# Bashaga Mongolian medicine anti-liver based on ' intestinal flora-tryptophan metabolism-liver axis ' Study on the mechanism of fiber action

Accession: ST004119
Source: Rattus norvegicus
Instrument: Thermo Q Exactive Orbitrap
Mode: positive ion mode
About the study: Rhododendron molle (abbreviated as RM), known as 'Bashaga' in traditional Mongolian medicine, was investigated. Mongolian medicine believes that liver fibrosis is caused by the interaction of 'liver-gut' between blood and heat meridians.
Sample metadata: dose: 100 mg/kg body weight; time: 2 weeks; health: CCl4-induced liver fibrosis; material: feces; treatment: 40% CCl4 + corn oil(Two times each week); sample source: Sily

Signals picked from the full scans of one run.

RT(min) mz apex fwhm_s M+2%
1.19 400.9385 1.4e6 6 -
1.19 222.9786 1.3e6 8 -
1.19 230.8898 1.3e6 11 -
1.19 265.0154 1.2e6 8 -
1.19 268.9475 1.2e6 8 -
1.19 221.9307 1.2e6 11 -
1.19 257.9768 1.1e6 11 -
1.19 141.0509 1.1e6 8 -
1.19 287.9590 1.0e6 6 -
1.19 147.0251 9.9e5 11 -
1.19 288.9554 9.4e5 6 -
1.19 239.9664 8.8e5 11 -
1.19 401.9395 7.4e5 6 -
1.19 272.9027 7.2e5 11 -
1.19 302.9357 7.1e5 6 -
1.19 204.9281 7.0e5 11 -
1.19 240.9528 6.8e5 11 -
1.19 214.9172 6.7e5 6 -
1.19 304.9686 6.7e5 6 -
1.19 261.0051 6.6e5 8 -
1.19 330.9306 6.3e5 6 -
1.19 348.9410 6.2e5 6 -
1.19 258.9632 6.2e5 11 -
1.19 174.0248 6.0e5 11 -
1.19 284.9251 5.7e5 6 -
1.19 270.9452 5.3e5 6 -
1.19 184.9598 5.1e5 11 -
1.19 162.9937 4.7e5 11 -
1.19 191.9893 4.6e5 8 -
1.19 171.0434 4.6e5 8 -
1.19 192.9861 4.5e5 6 -
1.19 183.9629 4.4e5 6 -
1.19 269.9485 4.0e5 6 -
1.19 290.9133 3.8e5 15 -
1.19 248.9381 3.5e5 8 -
1.19 242.9505 3.3e5 8 -
1.19 271.9164 3.2e5 15 -
1.19 188.9557 2.9e5 6 -
1.19 253.9433 2.9e5 11 -
1.19 222.9385 2.8e5 11 -
1.19 296.9652 2.7e5 11 -
1.19 237.9082 2.5e5 13 -
1.19 153.9485 2.1e5 11 -
1.19 108.9611 1.5e5 21 -
1.22 102.9707 2.0e6 11 -
1.22 101.0256 1.8e6 11 -
1.22 248.9004 1.6e6 11 -
1.22 235.9736 1.4e6 11 20
1.22 123.0141 1.2e6 11 -
1.22 142.0350 1.2e6 11 -
1.22 156.0141 1.2e6 11 -
1.22 318.9082 1.2e6 11 -
1.22 114.9879 1.0e6 11 -
1.22 230.9276 9.8e5 11 -
1.22 263.0097 9.8e5 11 -
1.22 149.0295 8.6e5 11 -
1.22 128.0234 8.2e5 11 -
1.22 214.9122 7.9e5 11 -
1.22 244.9466 7.9e5 11 -
1.22 300.8972 7.6e5 11 -
1.22 145.0094 6.8e5 11 -
1.22 151.0088 6.3e5 8 -
1.22 124.0414 6.0e5 11 -
1.22 249.9255 5.6e5 11 -
1.22 149.9528 5.5e5 11 -
1.22 251.9510 5.3e5 11 -
1.22 416.9160 5.3e5 6 -
1.22 227.9442 5.0e5 11 -
1.22 233.9406 4.3e5 6 -
1.22 120.9810 4.2e5 11 -
1.22 167.0127 3.9e5 11 -
1.22 317.9005 3.9e5 13 -
1.22 124.0246 3.8e5 8 -
1.22 133.0166 3.7e5 11 -
1.22 146.9965 3.2e5 11 -
1.22 260.9871 2.9e5 11 -
1.22 249.9364 2.9e5 8 -
1.22 272.9426 2.7e5 15 -
1.22 160.0455 2.7e5 13 -
1.22 304.8528 2.6e5 11 -
1.22 114.0403 2.5e5 11 -
1.22 245.9546 2.3e5 8 -
1.22 176.9332 1.5e5 11 -
1.22 172.0090 1.5e5 11 -
1.26 116.0709 1.9e6 13 -
1.26 133.0972 1.5e6 9 -
1.26 129.1023 9.9e5 11 -
1.26 301.0730 3.9e5 11 -
1.26 228.6136 3.8e5 9 -
1.26 151.9497 3.0e5 11 -
1.26 333.0227 2.7e5 11 -
1.26 204.1343 2.5e5 11 -
1.26 174.1601 2.1e5 13 -
1.26 109.0764 2.0e5 11 -
1.26 271.9538 1.8e5 13 -
1.26 283.1399 1.7e5 13 -
1.26 223.9282 1.4e5 11 -
1.29 215.0877 7.9e5 11 -
1.33 304.8920 1.4e6 11 -
1.33 207.0507 8.8e5 6 -
